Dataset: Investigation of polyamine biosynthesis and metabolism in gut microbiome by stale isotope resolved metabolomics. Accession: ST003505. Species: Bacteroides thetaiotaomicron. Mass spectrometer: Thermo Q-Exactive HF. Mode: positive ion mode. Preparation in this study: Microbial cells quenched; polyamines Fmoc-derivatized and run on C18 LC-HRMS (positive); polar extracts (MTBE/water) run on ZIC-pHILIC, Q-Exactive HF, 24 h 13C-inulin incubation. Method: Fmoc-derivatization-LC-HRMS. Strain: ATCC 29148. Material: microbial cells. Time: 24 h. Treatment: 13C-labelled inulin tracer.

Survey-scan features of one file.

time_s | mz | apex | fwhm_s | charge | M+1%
498 | 358.6357 | 2.5e6 | 11 | - | -
498 | 886.2912 | 2.4e6 | 12 | - | -
498 | 555.7287 | 2.4e6 | 7 | 2 | 77
498 | 442.6552 | 2.0e6 | 10 | - | -
498 | 178.8185 | 2.0e6 | 3 | - | -
498 | 323.1271 | 2.0e6 | 5 | - | -
498 | 644.2541 | 1.8e6 | 9 | - | -
498 | 357.2785 | 1.7e6 | 4 | - | -
498 | 419.3928 | 1.7e6 | 5 | - | -
498 | 413.2633 | 1.6e6 | 6 | - | -
499 | 165.0700 | 4.3e6 | 13 | - | -
499 | 91.8005 | 1.5e6 | 10 | - | -
499 | 282.2986 | 1.4e6 | 8 | - | -
499 | 174.1231 | 1.3e6 | 7 | - | -
499 | 268.1333 | 3.7e6 | 9 | - | -
499 | 663.1898 | 1.4e6 | 13 | - | -
499 | 135.0483 | 1.2e6 | 9 | - | -
500 | 350.0795 | 6.3e6 | 10 | 1 | 20
500 | 761.3863 | 5.1e6 | 9 | 1 | 54
500 | 179.1026 | 3.7e6 | 7 | - | -
500 | 112.0760 | 3.6e6 | 7 | - | -
500 | 648.2018 | 3.6e6 | 14 | 1 | 33
500 | 86.0970 | 3.5e6 | 8 | - | -
500 | 412.2594 | 3.5e6 | 7 | - | -
500 | 128.1072 | 3.2e6 | 8 | - | -
500 | 783.3680 | 2.0e6 | 7 | - | -
500 | 664.7083 | 1.6e6 | 6 | - | -
500 | 105.7015 | 1.3e6 | 9 | - | -
500 | 479.6657 | 1.3e6 | 9 | - | -
500 | 242.2843 | 1.1e6 | 9 | - | -
500 | 500.2452 | 2.5e6 | 3 | - | -
500 | 366.0423 | 2.2e6 | 20 | - | -
500 | 958.3119 | 2.2e6 | 10 | 1 | 77
500 | 390.3577 | 1.7e6 | 4 | - | -
500 | 105.6996 | 1.5e6 | 11 | - | -
500 | 91.7989 | 1.4e6 | 9 | - | -
500 | 172.1099 | 1.3e6 | 8 | - | -
500 | 189.1235 | 1.2e6 | 9 | - | -
500 | 384.0528 | 1.1e6 | 18 | - | -
500 | 347.3352 | 1.0e6 | 11 | - | -
501 | 331.5981 | 3.2e6 | 13 | - | -
501 | 276.1707 | 1.2e6 | 3 | - | -
501 | 158.1541 | 1.1e6 | 4 | - | -
501 | 887.2942 | 1.1e6 | 12 | - | -
502 | 623.2385 | 5.8e6 | 7 | 1 | 49
502 | 304.8709 | 5.2e6 | 7 | - | -
502 | 677.1580 | 2.9e6 | 11 | - | -
502 | 407.0687 | 1.7e6 | 18 | - | -
502 | 484.2262 | 1.3e6 | 5 | - | -
502 | 570.6933 | 1.2e6 | 7 | - | -
502 | 279.1592 | 9.8e5 | 63 | - | -
502 | 335.1083 | 6.2e6 | 8 | 1 | 23
502 | 329.1494 | 4.6e6 | 10 | - | -
502 | 302.1499 | 4.5e6 | 7 | 1 | 23
502 | 488.1591 | 2.4e6 | 10 | - | -
502 | 416.1379 | 2.4e6 | 9 | - | -
502 | 478.6655 | 2.0e6 | 11 | - | -
502 | 224.1281 | 1.2e6 | 11 | - | -
502 | 667.2024 | 9.5e5 | 9 | - | -
502 | 105.2490 | 7.7e5 | 4 | - | -
502 | 193.1011 | 7.6e5 | 8 | - | -
503 | 479.1672 | 2.5e6 | 8 | - | -
503 | 579.7121 | 1.9e6 | 9 | - | -
503 | 290.3150 | 1.0e6 | 9 | - | -
503 | 685.1528 | 8.4e5 | 4 | - | -
503 | 304.8771 | 2.3e6 | 7 | - | -
503 | 680.4995 | 2.3e6 | 10 | 1 | 66
503 | 653.4996 | 1.3e6 | 5 | - | -
504 | 304.8666 | 1.6e6 | 6 | - | -
504 | 326.3456 | 1.4e6 | 7 | - | -
504 | 570.1912 | 1.2e6 | 7 | - | -
504 | 613.1310 | 1.0e6 | 4 | - | -
504 | 654.5034 | 1.0e6 | 6 | - | -
504 | 344.0574 | 8.3e5 | 10 | - | -
504 | 331.0964 | 7.1e6 | 16 | - | -
504 | 406.1609 | 6.1e6 | 15 | - | -
504 | 319.3222 | 5.7e6 | 9 | - | -
504 | 346.3316 | 5.5e6 | 10 | - | -
504 | 317.3154 | 5.2e6 | 10 | - | -
504 | 650.4892 | 4.2e6 | 9 | 1 | 57
504 | 682.5062 | 3.5e6 | 6 | - | -
504 | 205.0572 | 3.4e6 | 13 | - | -
504 | 684.5131 | 3.1e6 | 7 | 1 | 58
504 | 111.0394 | 2.7e6 | 2 | - | -
504 | 467.2177 | 2.6e6 | 9 | - | -
504 | 580.2134 | 2.2e6 | 6 | - | -
504 | 415.0632 | 2.0e6 | 7 | - | -
504 | 439.1176 | 1.7e6 | 12 | - | -
504 | 411.0864 | 1.6e6 | 14 | - | -
504 | 308.0469 | 1.2e6 | 6 | - | -
504 | 480.1669 | 1.0e6 | 5 | - | -
504 | 339.1703 | 9.6e5 | 7 | - | -
504 | 222.1126 | 8.7e5 | 10 | - | -
504 | 225.1599 | 8.4e5 | 9 | - | -
505 | 756.3808 | 7.1e6 | 13 | 1 | 75
505 | 324.3389 | 4.1e6 | 10 | - | -
505 | 562.7202 | 3.1e6 | 8 | 1 | 28
505 | 688.5261 | 2.3e6 | 6 | 1 | 60
505 | 169.5483 | 1.4e6 | 21 | - | -
505 | 180.0995 | 1.1e6 | 6 | - | -
505 | 319.1439 | 9.5e5 | 5 | - | -
505 | 393.1808 | 8.7e5 | 7 | - | -
506 | 652.4963 | 2.5e6 | 6 | - | -
506 | 459.1914 | 1.9e6 | 8 | - | -
506 | 647.2331 | 1.5e6 | 10 | - | -
506 | 407.1645 | 3.4e6 | 18 | - | -
506 | 687.5227 | 1.6e6 | 7 | - | -
506 | 245.1286 | 8.5e5 | 12 | - | -
507 | 295.5877 | 4.6e6 | 19 | - | -
507 | 288.3083 | 3.2e6 | 10 | 1 | 20
507 | 563.2215 | 2.6e6 | 7 | - | -
507 | 114.0917 | 2.4e6 | 16 | - | -
507 | 162.0762 | 2.2e6 | 9 | - | -
507 | 683.5092 | 1.9e6 | 9 | - | -
507 | 196.0521 | 1.7e6 | 17 | - | -
507 | 325.3423 | 1.6e6 | 7 | - | -
507 | 178.9504 | 1.4e6 | 5 | - | -
507 | 350.0696 | 9.6e5 | 12 | - | -
507 | 403.2326 | 8.5e5 | 7 | - | -
507 | 103.9561 | 8.1e5 | 12 | - | -
507 | 468.2213 | 7.7e5 | 8 | - | -
507 | 593.1860 | 5.5e6 | 20 | 1 | 44
507 | 120.0238 | 1.3e6 | 9 | - | -
507 | 479.6468 | 7.5e5 | 6 | - | -
508 | 466.2610 | 4.2e6 | 9 | 1 | 16
508 | 500.6697 | 2.6e6 | 8 | 2 | 61
508 | 465.1612 | 1.0e6 | 7 | - | -
508 | 378.1109 | 9.5e5 | 10 | - | -
508 | 283.0469 | 7.7e5 | 10 | - | -
508 | 675.2280 | 1.4e6 | 8 | - | -
508 | 526.7106 | 9.2e5 | 7 | - | -
508 | 358.3316 | 8.7e5 | 6 | - | -
509 | 443.1598 | 5.9e6 | 12 | 1 | 29
509 | 448.1870 | 2.9e6 | 11 | 1 | 37
509 | 400.3785 | 1.9e6 | 16 | 1 | 31
509 | 507.2035 | 1.3e6 | 9 | - | -
509 | 407.6640 | 1.2e6 | 6 | 2 | 54
509 | 205.5588 | 8.7e5 | 12 | - | -
509 | 99.9711 | 8.3e5 | 12 | - | -
509 | 159.0078 | 7.6e5 | 13 | - | -
510 | 344.3161 | 3.7e6 | 9 | 1 | 25
510 | 689.2167 | 2.9e6 | 8 | 1 | 48
510 | 296.1647 | 2.1e6 | 8 | - | -
510 | 178.0522 | 2.0e6 | 19 | 2 | 26
510 | 182.0684 | 1.6e6 | 20 | - | -
510 | 744.2972 | 1.3e6 | 8 | 1 | 53
510 | 527.2113 | 1.2e6 | 8 | - | -
510 | 813.3178 | 1.2e6 | 8 | - | -
510 | 261.0719 | 9.8e5 | 12 | - | -
510 | 471.3472 | 8.6e5 | 6 | - | -
510 | 487.2396 | 8.4e5 | 6 | - | -
510 | 362.1364 | 5.6e6 | 11 | - | -
510 | 371.1518 | 3.4e6 | 9 | 2 | 54
510 | 428.6486 | 2.9e6 | 8 | 2 | 65
510 | 242.1864 | 2.2e6 | 14 | - | -
510 | 345.1122 | 2.1e6 | 8 | 2 | 58
510 | 101.0601 | 1.8e6 | 9 | - | -
510 | 394.0738 | 1.5e6 | 6 | - | -
510 | 102.0135 | 1.2e6 | 15 | - | -
511 | 309.1018 | 2.8e6 | 8 | 2 | 35
511 | 490.7000 | 2.0e6 | 8 | 2 | 74
511 | 583.1849 | 8.8e5 | 4 | - | -
511 | 649.3232 | 8.8e5 | 9 | - | -
511 | 380.1405 | 7.9e5 | 9 | - | -
511 | 312.0319 | 7.4e5 | 8 | - | -
511 | 464.6594 | 1.5e6 | 8 | - | -
511 | 357.0758 | 1.1e6 | 13 | - | -
511 | 541.2022 | 7.5e5 | 8 | - | -
512 | 439.2230 | 6.5e6 | 12 | - | -
512 | 486.2364 | 2.6e6 | 14 | - | -
512 | 439.3572 | 1.9e6 | 8 | - | -
512 | 393.1465 | 1.2e6 | 7 | 2 | 35
512 | 514.1781 | 1.2e6 | 7 | 2 | 60
512 | 610.1766 | 9.5e5 | 6 | - | -
512 | 501.6740 | 7.3e5 | 4 | - | -
513 | 99.5316 | 6.1e6 | 6 | - | -
513 | 457.3677 | 2.9e6 | 8 | 1 | 33
513 | 154.9904 | 2.3e6 | 12 | - | -
513 | 328.3212 | 2.2e6 | 8 | 1 | 22
513 | 441.2296 | 1.7e6 | 10 | - | -
513 | 79.0185 | 1.5e6 | 14 | - | -
513 | 318.0918 | 1.3e6 | 19 | - | -
513 | 97.9918 | 1.0e6 | 12 | - | -
513 | 388.3425 | 9.8e5 | 8 | - | -
513 | 189.0395 | 9.2e5 | 9 | - | -
513 | 123.0406 | 8.4e5 | 11 | - | -
513 | 98.5125 | 4.0e6 | 8 | - | -
513 | 125.9865 | 1.4e6 | 12 | - | -
513 | 111.0206 | 7.5e5 | 6 | - | -
514 | 130.0081 | 1.3e6 | 14 | - | -
514 | 169.0467 | 5.9e6 | 20 | - | -
514 | 140.9972 | 2.0e6 | 16 | - | -
514 | 323.0878 | 1.3e6 | 10 | - | -
514 | 243.1341 | 8.6e5 | 12 | - | -
514 | 389.0999 | 7.8e5 | 8 | - | -
515 | 463.6521 | 3.7e6 | 4 | 2 | 59
515 | 158.0030 | 3.5e6 | 19 | - | -
515 | 440.2263 | 2.4e6 | 10 | - | -
515 | 367.1181 | 2.1e6 | 8 | - | -
515 | 499.6619 | 1.6e6 | 4 | 2 | 76
